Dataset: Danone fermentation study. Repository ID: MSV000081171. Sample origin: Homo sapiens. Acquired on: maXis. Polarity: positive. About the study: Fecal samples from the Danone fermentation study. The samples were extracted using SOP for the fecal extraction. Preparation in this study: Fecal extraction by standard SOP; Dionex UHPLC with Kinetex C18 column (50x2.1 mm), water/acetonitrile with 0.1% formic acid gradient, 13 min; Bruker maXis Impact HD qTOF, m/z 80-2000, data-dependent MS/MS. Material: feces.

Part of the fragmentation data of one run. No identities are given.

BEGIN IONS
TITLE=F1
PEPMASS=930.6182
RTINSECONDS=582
216.9265 1
226.9542 3
229.1404 1
624.8419 2
646.4402 2
792.5961 3
850.0854 2
850.5801 1
907.6193 11
908.1296 7
908.6118 3
928.1447 5
928.6428 8
930.6213 100
END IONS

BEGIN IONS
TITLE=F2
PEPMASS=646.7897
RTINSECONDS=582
186.1247 16
215.1411 17
247.8273 25
267.1725 24
337.1064 100
371.2400 15
379.2330 17
389.2504 20
447.2990 27
505.3357 21
563.3796 14
608.4191 26
621.4227 17
643.5416 16
END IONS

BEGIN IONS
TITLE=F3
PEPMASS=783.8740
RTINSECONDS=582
175.1339 2
226.9520 4
335.2173 2
467.3064 3
501.2767 3
505.3343 3
679.4486 2
739.1240 2
739.5017 3
763.0040 2
781.1915 3
781.5344 7
782.2214 5
783.8745 100
END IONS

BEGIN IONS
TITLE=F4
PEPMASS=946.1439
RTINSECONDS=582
87.0461 4
117.0913 4
331.2306 4
447.2985 4
795.5366 4
882.6583 3
922.6464 6
923.1451 9
924.1411 4
943.1492 5
943.6262 7
943.6822 5
944.6437 9
946.1472 100
END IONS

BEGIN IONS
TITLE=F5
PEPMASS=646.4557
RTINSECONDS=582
99.0799 30
117.0925 49
186.1246 37
215.1487 28
244.1647 31
267.1762 27
273.1843 27
305.8733 26
337.1061 100
409.2638 31
447.2968 33
505.3337 29
563.3807 38
621.4216 32
END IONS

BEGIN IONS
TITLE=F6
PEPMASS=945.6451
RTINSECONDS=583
87.0456 3
158.9659 3
244.1670 4
362.9293 3
447.2879 3
738.5018 3
796.5296 3
922.6371 11
923.1406 10
924.1483 3
941.6475 3
943.1715 3
943.6383 10
945.6470 100
END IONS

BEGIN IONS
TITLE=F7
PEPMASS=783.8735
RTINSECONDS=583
81.0341 2
158.9651 3
226.9500 6
525.3541 4
554.3730 2
610.4796 3
719.5023 3
762.5068 3
780.5214 4
781.2120 3
781.5708 6
781.8931 12
782.2208 6
783.8745 100
END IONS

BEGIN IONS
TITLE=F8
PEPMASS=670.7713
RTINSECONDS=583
158.9637 7
226.9508 6
359.2374 4
365.1355 6
385.2346 13
387.2491 7
646.4309 4
647.4422 11
647.7734 19
648.1093 94
648.4455 100
648.7800 70
649.1141 32
649.4429 7
END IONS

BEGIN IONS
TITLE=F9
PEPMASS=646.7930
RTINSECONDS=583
81.0313 32
117.0897 28
215.1456 42
247.8272 32
267.1781 38
306.2097 26
337.1043 100
389.2451 24
447.2905 29
496.3302 27
563.3751 37
621.4153 39
622.4312 30
646.7979 49
END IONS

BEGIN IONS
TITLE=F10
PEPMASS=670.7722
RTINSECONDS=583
158.9660 4
226.9526 8
362.9289 3
385.2347 19
387.2483 4
389.2306 4
473.2767 3
647.4337 11
647.7761 12
648.1091 60
648.4456 100
648.7794 60
649.1100 19
649.4434 7
END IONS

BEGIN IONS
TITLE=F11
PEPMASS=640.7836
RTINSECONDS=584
81.0318 11
267.1780 9
380.2477 8
409.2702 11
467.3062 8
496.3273 8
505.3384 12
637.1824 9
637.4396 12
637.6908 20
638.0938 88
638.4294 100
638.7631 52
639.0947 26
END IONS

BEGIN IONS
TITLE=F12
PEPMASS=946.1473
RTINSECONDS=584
117.0922 8
158.9645 5
226.9505 11
505.3261 6
679.4617 5
737.5062 5
795.5316 6
796.5401 5
922.6435 9
923.6461 5
943.6546 6
944.1940 8
944.6321 4
946.1475 100
END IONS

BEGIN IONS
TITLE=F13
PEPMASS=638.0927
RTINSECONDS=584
158.9634 11
226.9522 24
267.1764 10
273.1919 6
351.2261 8
362.9306 7
389.2570 6
409.2732 7
430.9098 9
438.7941 6
447.2901 10
496.3284 8
505.3387 7
638.0954 100
END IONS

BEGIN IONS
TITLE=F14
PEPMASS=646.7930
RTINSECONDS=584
81.0310 48
99.0803 60
157.1262 48
175.1324 68
186.1241 100
247.8323 83
267.1806 91
337.1047 87
389.2510 63
467.3101 81
505.3351 91
563.3802 50
622.4276 67
646.7900 56
END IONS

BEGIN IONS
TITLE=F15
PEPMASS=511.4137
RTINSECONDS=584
89.0570 3
90.9798 5
158.9625 4
175.9419 3
226.9581 8
227.1415 12
256.2824 4
269.3250 3
359.3078 3
399.1945 3
441.3078 3
509.2618 9
509.5589 3
511.4131 100
END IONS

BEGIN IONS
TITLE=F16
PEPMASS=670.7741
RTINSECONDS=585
226.9505 8
389.2256 4
647.4384 7
647.7624 7
648.1092 86
648.2206 3
648.4455 100
648.7792 52
649.1098 18
649.3467 2
649.4500 14
649.7823 3
667.7930 3
668.4676 3
END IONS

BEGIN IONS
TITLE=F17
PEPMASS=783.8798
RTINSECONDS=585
87.0479 3
158.9629 2
226.9515 4
371.2386 2
525.3484 2
648.1169 2
720.6124 2
763.4706 3
780.5292 2
781.5621 4
781.8771 2
782.2222 3
782.2855 2
783.8764 100
END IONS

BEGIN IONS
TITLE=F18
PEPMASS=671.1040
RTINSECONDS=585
385.2364 6
602.5076 4
647.4317 4
647.7691 8
648.1080 89
648.4447 100
648.7793 65
649.1164 35
649.4448 11
667.4615 4
667.7941 4
668.1183 4
669.4313 20
669.5071 10
END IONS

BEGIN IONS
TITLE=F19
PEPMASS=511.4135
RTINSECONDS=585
121.1001 6
126.9704 8
158.9704 7
173.0775 6
207.1356 6
216.9211 8
218.9249 6
227.1425 33
253.2572 6
268.1651 6
509.2687 9
509.3071 11
509.8265 7
511.4152 100
END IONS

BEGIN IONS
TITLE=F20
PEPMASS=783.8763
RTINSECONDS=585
226.9505 4
243.9377 2
380.7514 2
496.3464 2
500.3826 2
505.3309 2
780.5363 3
781.5189 4
781.6062 3
781.8664 4
782.0502 2
782.2189 5
782.2880 2
783.8776 100
END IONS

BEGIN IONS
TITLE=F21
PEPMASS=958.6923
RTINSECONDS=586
81.0328 13
226.9507 14
447.2926 16
505.3350 28
563.3859 14
621.4231 18
679.4659 21
735.4858 12
737.5042 19
795.5539 18
796.5477 18
911.6297 13
937.1412 18
958.6940 100
END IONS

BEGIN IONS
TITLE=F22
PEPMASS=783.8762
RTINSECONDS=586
226.9537 2
380.2494 1
409.7758 1
525.3575 2
648.4391 2
779.5298 1
780.5176 1
781.2277 3
781.4493 2
781.5063 1
781.5906 3
781.8822 5
782.2202 4
783.8727 100
END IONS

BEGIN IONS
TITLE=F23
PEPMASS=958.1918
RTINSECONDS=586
117.0899 18
226.9521 23
331.2096 18
389.2520 34
447.2961 22
505.3325 25
563.3755 25
621.4193 43
679.4528 46
737.4938 36
795.5369 30
853.5771 33
937.1323 29
958.1870 100
END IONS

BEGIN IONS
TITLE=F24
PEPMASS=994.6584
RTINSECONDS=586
158.9650 4
218.9212 4
226.9535 11
337.1052 12
692.8311 3
959.6364 9
960.1475 8
960.6702 74
961.1702 100
961.6738 52
962.0753 4
962.1705 33
962.6757 9
994.6669 6
END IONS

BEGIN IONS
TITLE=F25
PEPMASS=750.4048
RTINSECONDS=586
226.9482 12
447.8966 7
648.1052 7
693.3440 9
694.3541 6
709.3792 100
710.3013 6
710.3837 48
711.3827 54
712.3789 15
725.8147 7
747.5034 15
748.5670 7
750.4078 6
END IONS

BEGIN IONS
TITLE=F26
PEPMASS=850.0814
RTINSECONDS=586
218.9211 5
226.9474 13
700.5197 5
758.5189 5
798.5446 9
826.5600 12
827.0709 6
829.5693 5
846.0817 7
846.5883 5
847.5455 6
847.6111 20
848.5414 5
850.0782 100
END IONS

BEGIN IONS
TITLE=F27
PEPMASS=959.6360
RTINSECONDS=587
87.0431 6
447.2903 5
505.3381 6
563.3733 9
679.4629 6
737.5021 8
795.5459 6
853.5845 7
936.6306 7
937.1426 6
956.6879 5
957.1613 7
957.6641 11
959.6464 100
END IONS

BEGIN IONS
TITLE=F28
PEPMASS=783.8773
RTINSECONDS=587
158.9630 3
226.9495 3
331.2141 2
438.2942 2
445.2375 2
467.3160 3
496.8266 2
562.5553 2
611.4067 2
780.5234 2
781.5252 6
781.8936 4
782.2213 8
783.8738 100
END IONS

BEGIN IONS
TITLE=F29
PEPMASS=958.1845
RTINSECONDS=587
226.9522 33
389.2520 63
447.2956 38
505.3324 55
563.3812 45
621.4138 53
679.4645 64
737.5049 100
795.5435 67
911.6367 37
936.6444 45
937.1436 51
937.6387 42
958.1829 89
END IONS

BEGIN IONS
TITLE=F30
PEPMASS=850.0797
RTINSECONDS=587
157.1220 5
158.9628 10
226.9491 16
326.2180 5
352.9024 5
797.5240 5
805.5374 5
827.0748 11
827.5695 19
847.1060 11
847.5873 18
847.8963 6
848.0975 6
850.0785 100
END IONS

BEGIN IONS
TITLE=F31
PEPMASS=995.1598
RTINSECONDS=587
226.9513 8
252.8771 3
337.1053 10
685.4315 5
959.6519 7
960.1599 9
960.6675 100
961.1677 90
961.6720 58
962.1723 22
962.6661 8
963.1880 3
990.6864 4
995.1658 8
END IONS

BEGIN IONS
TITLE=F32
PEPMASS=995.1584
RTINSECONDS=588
216.9208 3
226.9509 6
337.1077 6
692.8397 3
937.1521 4
959.6426 16
960.1443 12
960.6655 90
961.1676 100
961.6711 47
962.1790 22
962.6812 8
991.6644 3
995.1570 13
END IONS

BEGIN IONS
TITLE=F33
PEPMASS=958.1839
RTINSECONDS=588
87.0426 16
226.9499 28
447.2911 29
505.3307 29
563.3740 17
679.4567 27
737.5012 32
738.5083 17
795.5392 37
853.5834 19
911.6236 16
937.1307 34
937.6457 28
958.1970 100
END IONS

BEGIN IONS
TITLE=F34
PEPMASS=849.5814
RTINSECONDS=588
158.9652 9
177.1232 6
226.9536 26
429.2582 6
823.3726 6
826.5706 8
827.0774 6
827.5774 7
845.5721 17
846.5553 8
846.6085 7
847.5371 9
847.6091 14
849.5751 100
END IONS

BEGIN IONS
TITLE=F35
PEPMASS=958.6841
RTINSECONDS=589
87.0432 30
226.9507 25
505.3353 26
621.4164 37
679.4595 38
737.4954 40
795.5360 33
796.5453 31
853.5822 28
936.6408 87
937.1434 77
937.6392 42
957.1655 61
958.6868 100
END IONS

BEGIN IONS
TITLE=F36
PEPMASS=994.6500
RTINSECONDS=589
158.9614 6
226.9511 7
337.1006 10
959.6412 26
960.1409 22
960.5282 4
960.6653 100
961.1630 96
961.6675 52
962.1702 24
962.6851 4
990.2026 6
990.6879 19
991.1934 6
END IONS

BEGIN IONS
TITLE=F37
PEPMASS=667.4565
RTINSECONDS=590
158.9646 16
226.9511 51
362.9250 28
365.1304 7
385.2318 11
387.2410 6
647.7540 7
648.1081 100
648.4446 95
648.7799 49
649.1042 19
664.4685 10
665.4478 7
667.4589 74
END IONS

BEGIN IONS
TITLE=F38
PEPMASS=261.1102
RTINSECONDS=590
90.9762 100
93.0678 24
139.9770 27
177.1277 20
189.0890 53
203.0963 21
205.1103 34
206.1085 20
245.1608 28
END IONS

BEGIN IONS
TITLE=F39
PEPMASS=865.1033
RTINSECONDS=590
226.9537 9
673.4755 8
841.5762 34
841.9167 24
842.2505 23
843.5720 10
860.9274 16
861.2549 27
861.5873 18
861.9343 14
862.1163 9
862.6392 7
863.5815 22
865.0991 100
END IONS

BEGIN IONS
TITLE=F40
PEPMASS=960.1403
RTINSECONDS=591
505.3360 3
563.3770 2
621.4230 3
679.4578 2
680.4653 3
737.5016 4
936.6399 6
937.1319 8
937.6451 6
957.1638 8
957.6578 8
957.9736 2
958.1858 12
960.1456 100
END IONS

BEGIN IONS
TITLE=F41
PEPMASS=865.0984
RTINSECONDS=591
226.9506 29
362.9297 10
841.5806 23
841.9182 25
842.2440 28
842.5795 13
860.5773 8
860.9285 30
861.2571 30
861.5994 40
861.9343 11
862.6241 16
863.5800 22
865.0983 100
END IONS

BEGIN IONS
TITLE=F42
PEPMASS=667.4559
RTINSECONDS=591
158.9647 10
226.9505 18
286.8622 3
362.9236 8
430.9106 6
648.1135 32
648.2433 4
648.4440 34
648.7759 14
649.1132 10
664.4685 5
665.4665 6
665.9404 5
667.4577 100
END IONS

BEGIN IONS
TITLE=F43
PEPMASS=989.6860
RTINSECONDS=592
87.0447 3
117.0881 3
226.9563 6
362.9288 5
937.1251 4
959.6473 21
960.1312 10
960.6694 17
961.1704 23
961.6762 12
987.2096 4
987.7162 6
988.1755 3
989.6827 100
END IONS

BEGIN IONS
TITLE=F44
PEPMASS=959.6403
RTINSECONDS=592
226.9511 2
505.3300 2
563.3699 2
908.1230 2
936.6359 6
937.1388 7
937.6485 6
938.1409 2
949.6534 2
955.6791 2
956.6907 2
957.1666 8
957.6634 11
959.6436 100
END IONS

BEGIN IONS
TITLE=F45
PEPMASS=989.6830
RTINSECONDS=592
213.1116 3
226.9527 15
413.1774 3
563.3859 3
737.5076 3
959.6456 9
960.1438 19
960.6647 28
961.1702 20
961.6735 13
985.6902 5
987.0038 3
987.7059 7
989.6884 100
END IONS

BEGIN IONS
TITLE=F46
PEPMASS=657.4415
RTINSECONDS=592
81.0328 7
186.1256 5
226.9483 10
336.3413 5
345.1978 5
373.2447 5
379.6799 5
408.2625 12
496.3284 6
653.7723 5
655.4387 11
655.4861 14
655.9298 5
657.4391 100
END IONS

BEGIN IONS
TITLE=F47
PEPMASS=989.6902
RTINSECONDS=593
226.9486 4
959.6404 6
960.0297 2
960.1371 8
960.6608 15
961.1076 3
961.1689 8
961.6873 4
985.6779 2
986.7189 4
986.8223 2
987.1980 4
987.7106 6
989.6910 100
END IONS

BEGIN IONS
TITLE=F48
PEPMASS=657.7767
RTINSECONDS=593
247.8299 7
273.1869 5
352.9005 6
361.2363 4
373.2311 5
380.2411 4
409.7746 4
525.3491 6
642.1089 5
654.3986 6
654.5168 8
655.4630 5
655.5277 11
657.7746 100
END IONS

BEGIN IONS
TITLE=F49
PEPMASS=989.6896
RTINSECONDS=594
175.1346 2
184.8944 1
226.9530 3
651.8582 2
959.6349 4
960.1394 7
960.6469 3
961.1605 3
961.6794 2
962.1534 2
986.6906 2
987.2081 6
987.7089 5
989.6852 100
END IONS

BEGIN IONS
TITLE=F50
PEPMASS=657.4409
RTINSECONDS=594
117.0897 8
215.1502 6
218.9243 6
226.9507 12
267.1743 6
286.8574 6
351.2196 6
400.2643 5
438.2941 8
654.5167 5
655.4688 7
655.5184 9
655.7993 6
657.4399 100
END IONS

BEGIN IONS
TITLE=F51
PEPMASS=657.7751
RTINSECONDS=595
81.0315 7
215.1463 4
226.9513 5
244.1701 6
247.1621 7
247.8304 5
267.1777 6
373.2339 5
438.3036 5
466.3036 5
525.3568 4
655.4920 6
655.6877 4
657.7777 100
END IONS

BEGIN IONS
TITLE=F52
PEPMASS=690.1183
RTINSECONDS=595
216.9243 7
226.9479 12
403.2430 20
666.7862 24
667.1216 24
667.4581 100
667.7192 8
667.7934 74
668.0671 7
668.1253 56
668.4603 26
686.4418 15
687.4434 12
687.5111 28
END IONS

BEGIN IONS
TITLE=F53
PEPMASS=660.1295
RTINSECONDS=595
99.0800 5
158.9625 5
216.9231 6
218.9232 5
247.8299 6
267.1805 6
387.2457 7
487.3269 7
505.3367 10
657.1039 6
657.4377 99
657.7767 100
658.1155 57
658.4467 27
END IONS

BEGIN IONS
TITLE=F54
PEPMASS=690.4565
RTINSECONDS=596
226.9516 7
352.8907 7
403.2448 7
666.7725 11
667.1184 22
667.4576 84
667.7897 100
668.0700 8
668.1252 59
668.4598 21
668.7966 13
687.4531 9
687.5180 12
688.5007 10
END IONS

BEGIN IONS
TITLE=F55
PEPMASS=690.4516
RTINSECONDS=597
101.0706 4
226.9479 8
403.2393 13
666.7759 15
667.1165 12
667.4561 76
667.7891 100
668.0279 4
668.1284 58
668.4622 30
668.8029 17
687.4675 6
687.5161 14
688.5305 5
END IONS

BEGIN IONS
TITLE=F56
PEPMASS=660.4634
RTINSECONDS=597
117.0920 12
215.1489 11
267.1752 15
389.2485 9
409.2715 9
438.2902 10
525.3466 9
642.4391 10
657.4382 100
657.7137 10
657.7762 80
658.1099 96
658.4387 36
658.7787 10
END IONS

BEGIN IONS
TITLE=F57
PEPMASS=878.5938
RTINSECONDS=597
200.9503 9
226.9485 21
806.6049 10
844.0496 15
855.5880 17
860.5945 9
861.2792 9
874.1028 9
874.6044 11
875.6036 10
875.6678 9
876.1097 10
876.6266 15
878.6014 100
END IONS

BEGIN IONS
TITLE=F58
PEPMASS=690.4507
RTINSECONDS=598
403.2487 6
666.7805 14
667.1240 6
667.4546 100
667.7917 96
668.1244 72
668.4587 22
668.7827 5
669.1263 8
686.7955 4
687.4420 4
687.5024 11
688.5291 8
690.4587 4
END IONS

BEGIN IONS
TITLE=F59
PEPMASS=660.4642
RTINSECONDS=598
117.0898 18
175.1320 13
233.1751 12
267.1743 16
305.8709 10
331.2119 12
361.2425 10
380.2521 11
438.2859 21
447.2946 17
657.4402 100
657.7727 96
658.1090 71
658.4418 23
END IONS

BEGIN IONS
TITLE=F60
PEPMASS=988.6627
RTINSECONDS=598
87.0432 4
226.9510 6
430.2935 3
447.2888 3
563.3726 7
564.3810 5
737.5092 10
795.5413 5
911.6349 3
966.1440 5
966.6548 3
986.1920 4
986.6973 5
988.6681 100
END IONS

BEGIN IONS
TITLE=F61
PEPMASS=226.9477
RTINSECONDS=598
90.9765 100
108.9858 2
117.9778 4
128.1424 2
144.0992 6
158.9639 45
184.2063 3
END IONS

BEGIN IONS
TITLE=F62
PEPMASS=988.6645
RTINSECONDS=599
226.9495 7
447.2957 5
621.4173 3
679.4583 6
738.4991 3
853.5885 4
911.6328 4
965.6672 8
966.1694 10
966.6585 6
986.1329 4
986.1960 5
986.7019 7
988.6666 100
END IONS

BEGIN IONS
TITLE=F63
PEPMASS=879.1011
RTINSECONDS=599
158.9631 12
226.9535 25
337.1111 9
835.0687 9
844.0540 14
855.5920 18
856.1046 15
857.5562 9
857.5947 9
860.9238 22
875.2504 8
876.1020 10
876.1372 9
879.1028 100
END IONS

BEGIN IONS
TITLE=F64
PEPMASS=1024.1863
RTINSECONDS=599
87.0435 7
226.9466 11
365.1378 15
366.1385 9
383.1536 6
988.6652 37
989.1667 33
989.6896 97
990.1920 100
990.6870 71
991.1967 29
991.6870 6
1022.6579 6
1024.1836 9
END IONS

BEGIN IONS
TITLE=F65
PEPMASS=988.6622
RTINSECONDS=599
226.9509 11
389.2602 6
447.2907 5
505.3350 7
621.4276 7
679.4620 5
737.5053 6
853.5865 4
965.6490 6
966.1712 11
967.1776 4
986.6567 5
986.7016 6
988.6655 100
END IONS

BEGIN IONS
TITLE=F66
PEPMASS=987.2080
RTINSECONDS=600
226.9507 18
255.1594 17
313.2002 36
447.2993 21
563.3729 29
621.4160 27
679.4584 17
737.4975 21
853.5921 21
911.6310 20
965.6574 34
966.1577 33
966.6639 23
987.2117 100
END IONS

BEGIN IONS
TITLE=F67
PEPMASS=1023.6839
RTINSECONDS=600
158.9639 7
226.9514 14
365.1345 5
988.6627 38
989.1707 31
989.4503 5
989.5800 6
989.6842 89
989.8089 5
990.1912 100
990.6885 62
991.1915 25
991.7009 8
1023.6837 10
END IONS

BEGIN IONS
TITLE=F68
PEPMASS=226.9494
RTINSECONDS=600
90.9767 100
108.9882 4
144.1004 6
158.9628 26
184.2058 5
226.9506 3
END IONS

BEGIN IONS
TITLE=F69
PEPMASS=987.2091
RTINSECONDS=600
87.0436 21
158.9663 15
226.9527 35
563.3783 21
621.4182 17
679.4578 20
737.4968 20
853.5829 15
911.6334 18
965.6584 27
966.1534 45
966.6700 29
969.6748 16
987.2059 100
END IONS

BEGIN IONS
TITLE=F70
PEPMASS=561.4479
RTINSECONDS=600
90.9773 22
226.9524 14
249.1463 67
250.1522 12
251.1495 7
283.2600 5
384.6510 6
515.3163 7
516.3110 7
559.3271 8
559.3791 40
559.5158 68
559.8817 5
561.4476 100
END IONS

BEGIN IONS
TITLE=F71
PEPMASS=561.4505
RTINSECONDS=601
90.9759 7
158.9628 8
226.9518 32
249.1474 48
250.1477 9
310.3142 5
354.8882 3
457.2812 5
516.3301 5
546.5355 5
559.3752 48
559.5184 61
559.8655 8
561.4479 100
END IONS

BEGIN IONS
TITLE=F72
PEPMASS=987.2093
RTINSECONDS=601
87.0446 26
226.9493 40
447.2997 28
621.4159 46
677.4498 27
679.4595 35
795.5389 29
853.5968 37
911.6182 22
965.6631 64
966.1666 46
966.6646 78
967.6710 23
987.2144 100
END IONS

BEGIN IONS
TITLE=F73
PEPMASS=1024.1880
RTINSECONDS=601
226.9528 14
362.9295 3
365.1323 7
390.9249 3
720.6251 4
988.6644 29
989.1617 30
989.6865 100
990.1904 81
990.6938 54
991.2047 28
991.7120 5
992.2026 7
1024.1930 10
END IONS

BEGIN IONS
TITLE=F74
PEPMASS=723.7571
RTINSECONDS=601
226.9494 23
667.4577 65
667.7908 100
668.1332 47
668.4691 16
685.4375 25
686.4398 12
720.1335 9
720.4673 13
720.6172 32
721.1312 9
721.4564 9
721.5290 14
721.5973 18
END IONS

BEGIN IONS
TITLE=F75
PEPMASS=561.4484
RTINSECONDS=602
90.9788 7
158.9645 18
159.9680 6
219.1051 7
226.9498 41
249.1450 55
250.1454 16
257.1231 6
354.9005 6
394.7058 6
422.8860 10
559.3742 86
559.5170 79
561.4479 100
END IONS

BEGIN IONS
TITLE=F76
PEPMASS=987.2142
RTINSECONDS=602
87.0419 35
157.1270 30
226.9510 52
505.3292 43
563.3833 32
621.4259 35
679.4552 40
737.5051 52
911.6191 38
912.6188 25
965.6616 65
966.1530 100
966.6604 54
967.1488 32
END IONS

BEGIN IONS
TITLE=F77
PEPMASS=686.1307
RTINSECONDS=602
226.9514 8
503.3214 3
666.7625 7
667.1183 10
667.3613 3
667.4545 99
667.7905 100
668.1245 44
668.4619 18
668.7856 3
683.4227 2
683.5120 4
684.4533 5
686.1292 17
END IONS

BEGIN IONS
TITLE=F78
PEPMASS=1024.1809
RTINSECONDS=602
226.9532 7
243.9393 4
365.1327 5
988.5180 3
988.6640 23
989.1633 19
989.5746 3
989.6823 93
989.9025 6
990.0424 3
990.1879 100
990.6954 42
991.1823 15
991.7041 12
END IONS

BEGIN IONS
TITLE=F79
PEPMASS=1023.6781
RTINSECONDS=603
158.9640 5
226.9462 8
365.1342 8
988.6678 27
989.1624 29
989.6860 100
990.1869 99
990.6903 47
991.1970 22
991.6916 10
1019.1923 7
1019.7097 7
1020.7049 4
1023.6857 8
END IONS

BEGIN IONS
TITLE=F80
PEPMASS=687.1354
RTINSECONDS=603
226.9476 3
666.7762 4
667.1136 6
667.3486 2
667.4558 100
667.6083 2
667.7919 96
668.1279 57
668.4556 24
668.7855 5
684.4725 3
684.5194 3
685.4427 24
687.1299 20
END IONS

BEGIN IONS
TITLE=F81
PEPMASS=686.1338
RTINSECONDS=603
90.9759 3
158.9646 3
226.9477 3
666.7698 5
667.0945 6
667.4553 100
667.7917 91
668.1248 48
668.4615 14
668.7862 5
683.4624 5
683.5607 4
684.5198 4
686.1270 34
END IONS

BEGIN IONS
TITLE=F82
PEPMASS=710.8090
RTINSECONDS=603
158.9626 21
226.9501 16
337.0991 14
365.1331 66
401.2305 21
554.3909 14
667.4601 43
667.7851 95
668.1296 31
668.4588 22
686.1381 45
686.8033 50
707.4958 38
710.8167 100
END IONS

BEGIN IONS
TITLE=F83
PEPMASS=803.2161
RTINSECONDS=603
158.9658 17
226.9508 58
430.9137 20
498.9035 30
783.5411 22
783.8709 51
784.2212 29
784.5427 20
799.5670 21
799.6378 19
800.5359 19
800.8867 17
801.5857 26
803.2178 100
END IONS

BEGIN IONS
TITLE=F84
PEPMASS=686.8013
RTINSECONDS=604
226.9511 4
616.5308 3
666.7657 6
667.0960 4
667.4572 100
667.7918 99
667.9350 2
668.1242 52
668.4612 23
668.7946 6
683.5427 3
684.5319 3
684.8094 3
686.8012 42
END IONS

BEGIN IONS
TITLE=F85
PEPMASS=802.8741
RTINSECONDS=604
158.9661 14
226.9496 39
362.9254 16
498.8953 17
667.4532 12
667.7885 13
668.1215 10
783.5464 11
783.8825 22
784.1974 19
799.6133 11
800.5793 11
800.8693 12
802.8770 100
END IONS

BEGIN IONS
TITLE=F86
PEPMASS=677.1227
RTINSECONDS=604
226.9549 9
265.9604 8
337.0546 7
337.1035 45
338.1057 6
365.1353 100
366.1417 21
474.9480 6
631.4052 7
673.4684 7
673.5024 5
675.4396 10
675.5014 15
677.1196 50
END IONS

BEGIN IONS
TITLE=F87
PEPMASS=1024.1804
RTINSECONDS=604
226.9515 13
365.1366 16
430.9099 5
988.6621 25
989.1539 21
989.6890 90
990.1869 100
990.6849 71
991.1915 25
991.7002 12
992.1830 5
1019.6950 5
1020.7097 7
1024.1904 11
END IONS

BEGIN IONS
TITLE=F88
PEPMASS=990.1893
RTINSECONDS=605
226.9501 1
505.3294 1
853.5779 1
959.6315 1
965.6549 1
966.1611 1
986.1809 1
986.6938 1
987.2098 3
987.7197 3
988.2234 2
988.5562 1
988.6601 16
990.1891 100
END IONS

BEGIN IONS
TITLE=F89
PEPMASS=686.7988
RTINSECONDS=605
158.9637 4
226.9491 6
616.5245 4
666.7870 4
667.1044 7
667.3551 4
667.4579 96
667.7937 100
668.1252 38
668.4534 21
668.7891 3
683.5366 4
684.4498 4
686.8010 52
END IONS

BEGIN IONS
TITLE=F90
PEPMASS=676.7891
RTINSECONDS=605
90.9764 6
158.9650 10
226.9505 10
273.7374 6
337.1035 62
338.1129 11
365.1363 100
366.1385 15
640.4009 7
673.1412 7
673.4864 15
673.5277 12
673.7988 7
676.7956 63
END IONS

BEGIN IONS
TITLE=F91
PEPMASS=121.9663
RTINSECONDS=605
98.9529 2
103.9515 1
121.9665 100
END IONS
